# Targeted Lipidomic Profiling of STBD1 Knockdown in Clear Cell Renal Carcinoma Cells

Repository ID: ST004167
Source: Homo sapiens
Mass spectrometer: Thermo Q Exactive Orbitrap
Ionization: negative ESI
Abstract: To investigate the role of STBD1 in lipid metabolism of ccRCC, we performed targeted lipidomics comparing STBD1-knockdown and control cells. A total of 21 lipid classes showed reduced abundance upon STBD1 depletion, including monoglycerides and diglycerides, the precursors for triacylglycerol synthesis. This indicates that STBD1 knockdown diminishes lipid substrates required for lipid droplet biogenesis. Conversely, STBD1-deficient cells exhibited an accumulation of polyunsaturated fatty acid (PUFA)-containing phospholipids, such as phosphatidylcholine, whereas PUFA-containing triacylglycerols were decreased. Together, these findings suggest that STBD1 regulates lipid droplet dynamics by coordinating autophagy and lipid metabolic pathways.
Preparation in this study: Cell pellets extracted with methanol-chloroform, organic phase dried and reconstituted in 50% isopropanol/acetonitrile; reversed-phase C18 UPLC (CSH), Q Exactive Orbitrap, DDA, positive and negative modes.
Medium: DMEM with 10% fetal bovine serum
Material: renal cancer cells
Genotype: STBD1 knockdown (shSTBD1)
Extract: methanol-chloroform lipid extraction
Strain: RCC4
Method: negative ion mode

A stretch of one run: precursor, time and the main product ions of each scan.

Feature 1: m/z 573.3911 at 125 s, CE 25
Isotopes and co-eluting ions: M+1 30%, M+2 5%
171.165 <4>; 178.862 <4>; 211.247 <4>; 224.069 <13>; 288.292 <100>; 353.874 <5>;
466.230 <7>; 513.369 <80>

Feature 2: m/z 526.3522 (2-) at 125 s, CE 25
97.478 <9>; 107.376 <3>; 126.481 <3>; 136.099 <4>; 144.984 <4>; 149.185 <3>;
285.022 <4>; 393.415 <4>; 446.692 <4>; 466.330 <100>; 509.160 <4>

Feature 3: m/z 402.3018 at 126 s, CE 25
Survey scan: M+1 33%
110.108 <23>; 149.060 <70>; 157.843 <24>; 236.973 <31>; 255.901 <24>; 340.302 <32>;
402.301 <100>

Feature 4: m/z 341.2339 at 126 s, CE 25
75.007 <11>; 100.932 <39>; 115.920 <83>; 158.975 <61>; 222.841 <100>; 223.839 <8>;
246.905 <9>; 288.287 <9>; 297.243 <39>; 341.231 <11>

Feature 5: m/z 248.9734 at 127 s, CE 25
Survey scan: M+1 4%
112.984 <1>; 248.973 <100>

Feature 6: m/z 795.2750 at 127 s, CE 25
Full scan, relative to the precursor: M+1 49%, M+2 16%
80.973 <29>; 100.932 <34>; 105.942 <32>; 115.919 <100>; 143.951 <31>; 158.975 <91>;
175.026 <33>; 442.715 <35>

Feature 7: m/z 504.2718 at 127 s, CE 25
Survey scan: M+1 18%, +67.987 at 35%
79.001 <9>; 80.766 <8>; 97.477 <9>; 112.761 <8>; 117.646 <8>; 130.447 <8>;
201.584 <9>; 363.333 <9>; 395.528 <9>; 436.284 <100>

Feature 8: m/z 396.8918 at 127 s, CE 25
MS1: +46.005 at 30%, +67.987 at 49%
90.932 <46>; 120.057 <34>; 146.922 <100>; 148.940 <34>; 184.134 <38>; 192.929 <94>;
219.958 <36>

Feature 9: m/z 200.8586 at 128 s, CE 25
75.007 <2>; 78.075 <1>; 97.028 <1>; 99.925 <20>; 115.919 <1>; 118.051 <1>;
124.053 <1>; 128.122 <1>; 139.112 <4>; 183.103 <3>; 200.859 <100>

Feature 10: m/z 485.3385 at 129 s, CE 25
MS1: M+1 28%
196.036 <7>; 288.293 <100>; 383.849 <5>; 485.337 <35>

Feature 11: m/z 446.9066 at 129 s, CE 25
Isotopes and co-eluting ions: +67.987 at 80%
140.996 <23>; 174.956 <100>; 242.943 <23>

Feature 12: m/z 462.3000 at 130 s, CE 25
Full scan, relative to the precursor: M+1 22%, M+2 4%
78.957 <8>; 103.994 <4>; 140.011 <10>; 196.038 <23>; 226.759 <4>; 251.235 <4>;
265.253 <6>; 394.863 <4>; 416.026 <3>; 462.299 <100>

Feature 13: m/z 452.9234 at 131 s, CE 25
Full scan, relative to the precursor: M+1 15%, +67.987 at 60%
82.265 <29>; 97.478 <72>; 112.984 <100>; 153.372 <28>; 163.350 <29>; 352.364 <26>

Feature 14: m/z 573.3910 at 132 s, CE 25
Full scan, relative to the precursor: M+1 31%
97.476 <18>; 106.309 <14>; 120.640 <13>; 129.371 <15>; 141.746 <18>; 183.451 <18>;
288.293 <100>; 513.368 <57>; 534.759 <17>

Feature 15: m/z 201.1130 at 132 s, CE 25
97.028 <6>; 99.924 <100>; 115.919 <8>; 139.112 <33>; 174.952 <5>; 183.103 <12>;
201.113 <74>

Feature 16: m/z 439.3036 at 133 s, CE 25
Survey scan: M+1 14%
144.821 <10>; 156.993 <12>; 187.205 <11>; 396.206 <13>; 439.302 <100>

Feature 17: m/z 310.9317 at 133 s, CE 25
97.477 <7>; 100.159 <6>; 114.616 <6>; 174.955 <100>; 288.425 <8>

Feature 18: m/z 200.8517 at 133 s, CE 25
97.028 <7>; 99.925 <100>; 115.919 <7>; 139.112 <22>; 157.087 <8>; 160.092 <5>;
183.103 <13>

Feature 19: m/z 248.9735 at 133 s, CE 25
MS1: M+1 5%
112.984 <1>; 248.973 <100>

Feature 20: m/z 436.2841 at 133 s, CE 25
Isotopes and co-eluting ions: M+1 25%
78.957 <5>; 140.011 <12>; 164.927 <3>; 196.037 <23>; 223.905 <2>; 239.238 <5>;
375.229 <3>; 436.283 <100>

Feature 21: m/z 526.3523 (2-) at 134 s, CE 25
89.071 <11>; 97.477 <19>; 98.681 <11>; 155.276 <12>; 239.183 <11>; 414.812 <15>;
466.329 <100>; 618.914 <13>; 861.364 <13>

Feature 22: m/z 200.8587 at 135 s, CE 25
97.028 <1>; 99.925 <23>; 115.919 <2>; 139.112 <6>; 174.066 <1>; 182.224 <1>;
183.102 <2>; 200.859 <100>

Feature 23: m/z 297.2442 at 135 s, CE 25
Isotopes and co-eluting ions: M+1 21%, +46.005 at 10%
122.512 <13>; 297.244 <100>

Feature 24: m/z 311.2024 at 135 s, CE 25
78.890 <9>; 146.961 <10>; 174.955 <100>; 178.061 <9>; 227.165 <9>; 266.170 <10>;
272.086 <9>; 311.202 <52>

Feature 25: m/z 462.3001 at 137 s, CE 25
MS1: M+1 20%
78.957 <9>; 81.978 <3>; 140.010 <9>; 146.987 <4>; 196.038 <27>; 265.253 <6>;
462.299 <100>

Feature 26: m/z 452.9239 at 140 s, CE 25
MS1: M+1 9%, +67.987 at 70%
87.004 <28>; 95.583 <27>; 97.479 <60>; 112.984 <100>; 145.641 <26>; 331.021 <28>

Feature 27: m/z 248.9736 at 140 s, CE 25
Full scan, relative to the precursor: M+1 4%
112.984 <1>; 248.973 <100>

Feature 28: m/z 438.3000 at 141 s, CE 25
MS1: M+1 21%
97.042 <22>; 123.997 <18>; 143.897 <18>; 313.833 <27>; 438.301 <100>

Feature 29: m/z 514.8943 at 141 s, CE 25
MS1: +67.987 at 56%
151.941 <24>; 174.956 <100>; 184.154 <30>; 193.959 <24>; 203.112 <25>; 242.944 <41>;
256.936 <26>; 297.008 <26>; 390.046 <30>

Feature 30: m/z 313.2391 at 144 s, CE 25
75.007 <100>; 86.880 <21>; 116.850 <25>; 120.159 <21>; 248.974 <25>; 255.232 <31>;
313.239 <65>

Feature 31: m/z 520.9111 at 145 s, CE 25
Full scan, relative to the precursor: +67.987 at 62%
112.984 <100>; 157.019 <43>; 184.124 <46>; 219.279 <53>

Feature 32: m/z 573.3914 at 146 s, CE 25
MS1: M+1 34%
97.478 <100>; 106.653 <42>; 164.597 <34>; 256.862 <42>; 288.294 <47>; 513.365 <85>

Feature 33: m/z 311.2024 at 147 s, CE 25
90.999 <8>; 146.960 <8>; 174.955 <100>; 217.109 <7>; 311.200 <24>

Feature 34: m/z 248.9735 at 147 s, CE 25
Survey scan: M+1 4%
112.984 <1>; 248.973 <100>

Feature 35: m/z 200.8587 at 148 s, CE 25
75.007 <4>; 99.924 <15>; 106.061 <2>; 115.920 <2>; 139.112 <8>; 143.107 <2>;
157.086 <3>; 177.948 <2>; 183.102 <4>; 200.859 <100>

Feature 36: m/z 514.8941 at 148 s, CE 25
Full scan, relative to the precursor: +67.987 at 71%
174.956 <100>; 209.019 <40>; 242.943 <51>; 300.174 <31>; 304.042 <31>; 358.670 <29>

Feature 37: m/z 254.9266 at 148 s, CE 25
114.989 <13>; 186.940 <100>; 224.907 <16>

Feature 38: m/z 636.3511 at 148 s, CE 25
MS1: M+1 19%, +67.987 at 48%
97.121 <28>; 112.984 <100>; 117.943 <30>; 223.943 <29>; 255.102 <29>; 339.029 <29>;
445.953 <30>

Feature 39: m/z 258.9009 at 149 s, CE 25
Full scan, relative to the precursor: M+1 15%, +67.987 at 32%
94.976 <5>; 99.924 <20>; 167.052 <6>; 200.859 <100>; 215.815 <6>

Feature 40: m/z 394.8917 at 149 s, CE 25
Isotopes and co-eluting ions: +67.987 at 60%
97.475 <87>; 97.481 <65>; 99.621 <42>; 101.811 <41>; 106.455 <44>; 146.938 <83>;
147.334 <53>; 169.038 <38>; 170.692 <43>; 190.928 <100>; 287.490 <40>

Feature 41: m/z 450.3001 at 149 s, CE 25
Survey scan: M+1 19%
93.506 <20>; 97.478 <35>; 103.602 <21>; 196.037 <24>; 450.301 <100>

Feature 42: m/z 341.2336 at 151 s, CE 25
75.007 <21>; 86.082 <11>; 100.932 <27>; 115.919 <49>; 120.859 <11>; 158.975 <42>;
222.841 <100>; 297.244 <66>; 341.234 <14>

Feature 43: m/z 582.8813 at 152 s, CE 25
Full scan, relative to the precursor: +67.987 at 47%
174.956 <80>; 218.135 <54>; 233.295 <52>; 242.944 <100>; 292.319 <57>

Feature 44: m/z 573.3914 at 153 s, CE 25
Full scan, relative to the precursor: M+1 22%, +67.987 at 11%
117.917 <31>; 288.293 <100>; 358.819 <33>; 373.322 <33>; 389.744 <30>; 513.371 <92>

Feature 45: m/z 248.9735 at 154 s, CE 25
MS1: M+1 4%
112.984 <1>; 248.973 <100>

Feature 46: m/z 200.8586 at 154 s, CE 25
75.007 <4>; 97.028 <4>; 99.925 <22>; 115.919 <4>; 120.912 <2>; 139.112 <11>;
141.054 <2>; 155.144 <2>; 157.086 <4>; 183.102 <5>; 200.859 <100>

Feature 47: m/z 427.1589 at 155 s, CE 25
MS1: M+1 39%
99.924 <76>; 100.932 <32>; 115.920 <100>; 116.927 <56>; 259.130 <20>; 427.157 <47>

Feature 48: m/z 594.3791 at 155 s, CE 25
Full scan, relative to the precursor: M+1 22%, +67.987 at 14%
88.947 <67>; 154.020 <79>; 167.034 <66>; 176.019 <61>; 188.994 <70>; 534.353 <100>

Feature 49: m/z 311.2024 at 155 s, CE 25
146.960 <7>; 174.955 <100>; 264.142 <7>; 311.202 <35>

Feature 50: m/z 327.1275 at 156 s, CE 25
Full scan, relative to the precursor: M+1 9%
94.882 <3>; 99.924 <10>; 100.932 <4>; 104.136 <2>; 115.919 <8>; 116.927 <38>;
146.938 <5>; 156.876 <2>; 184.226 <3>; 190.927 <3>; 214.776 <2>; 283.136 <3>;
315.127 <5>; 327.127 <100>

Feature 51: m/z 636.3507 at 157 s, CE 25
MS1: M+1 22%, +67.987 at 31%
112.984 <100>; 152.860 <28>; 163.903 <30>; 334.805 <26>; 350.205 <30>

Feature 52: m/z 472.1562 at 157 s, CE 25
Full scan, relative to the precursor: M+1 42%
107.904 <100>; 150.897 <88>; 193.053 <91>; 365.864 <91>; 382.469 <93>; 424.141 <94>

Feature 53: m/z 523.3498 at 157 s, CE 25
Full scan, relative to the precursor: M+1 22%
139.919 <93>; 215.240 <94>; 375.880 <92>; 427.231 <100>

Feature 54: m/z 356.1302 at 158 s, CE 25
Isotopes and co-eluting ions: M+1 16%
99.924 <29>; 101.857 <15>; 115.919 <42>; 116.927 <35>; 307.122 <14>; 312.139 <18>;
330.150 <100>

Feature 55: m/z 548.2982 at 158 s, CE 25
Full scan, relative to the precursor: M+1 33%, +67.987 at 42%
101.072 <22>; 177.127 <23>; 189.164 <20>; 283.265 <100>; 382.223 <24>; 480.310 <79>

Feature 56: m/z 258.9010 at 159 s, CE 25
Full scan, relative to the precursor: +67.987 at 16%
86.576 <6>; 93.697 <6>; 97.475 <6>; 97.480 <13>; 99.924 <20>; 123.800 <6>;
174.485 <6>; 200.858 <100>; 215.817 <9>; 242.575 <6>

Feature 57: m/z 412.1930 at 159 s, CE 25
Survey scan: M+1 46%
152.186 <23>; 155.951 <44>; 192.920 <25>; 412.191 <100>

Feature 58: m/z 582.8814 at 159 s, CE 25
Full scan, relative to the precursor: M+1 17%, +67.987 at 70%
75.913 <98>; 77.010 <90>; 166.159 <80>; 212.204 <100>; 247.786 <82>; 434.005 <93>;
488.281 <94>

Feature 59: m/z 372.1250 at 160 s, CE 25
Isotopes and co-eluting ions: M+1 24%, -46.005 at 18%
99.924 <96>; 100.932 <74>; 115.919 <94>; 327.127 <100>

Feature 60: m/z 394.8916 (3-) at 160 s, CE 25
86.265 <23>; 146.937 <46>; 190.928 <100>; 194.342 <22>; 194.359 <23>; 225.574 <26>;
375.542 <22>; 398.627 <24>; 419.484 <22>; 481.182 <25>; 637.483 <24>; 718.215 <23>;
808.226 <24>; 1178.045 <31>
